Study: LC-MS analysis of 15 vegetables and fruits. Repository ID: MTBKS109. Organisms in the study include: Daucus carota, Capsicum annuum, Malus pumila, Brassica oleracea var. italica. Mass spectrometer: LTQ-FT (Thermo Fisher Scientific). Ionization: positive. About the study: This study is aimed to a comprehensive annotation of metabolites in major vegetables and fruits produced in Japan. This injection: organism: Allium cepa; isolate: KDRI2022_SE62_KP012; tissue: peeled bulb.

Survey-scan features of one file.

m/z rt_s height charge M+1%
539.934 573 1.2e5 - -
537.933 573 1.1e5 - -
538.934 573 9.1e4 - -
540.933 573 8.0e4 - -
327.984 573 6.8e4 - -
424.955 576 1.7e5 - -
197.040 576 1.3e5 - -
423.954 580 2.9e5 - -
151.035 580 1.8e5 - -
425.952 580 1.7e5 1 40
218.983 580 1.6e5 - -
674.482 580 1.5e5 - -
847.056 580 9.9e4 - -
610.565 580 8.9e4 - -
400.938 580 8.8e4 - -
959.669 580 8.5e4 - -
146.030 580 6.9e4 - -
265.015 584 1.0e6 1 30
241.999 584 5.9e5 1 25
280.993 584 4.2e5 1 17
192.062 584 3.1e5 - -
675.746 584 2.2e5 - -
750.202 584 1.8e5 - -
169.046 584 1.5e5 - -
439.932 584 1.3e5 - -
234.961 584 1.0e5 - -
441.940 584 8.6e4 - -
553.908 584 7.7e4 - -
962.231 584 7.5e4 - -
584.892 584 7.4e4 - -
440.934 584 7.0e4 - -
220.981 584 6.7e4 - -
257.977 588 3.2e5 - -
677.020 588 3.0e5 - -
614.738 588 2.7e5 - -
673.219 588 2.7e5 - -
843.094 588 2.1e5 - -
748.639 588 1.7e5 - -
208.039 588 1.3e5 - -
613.693 588 1.3e5 - -
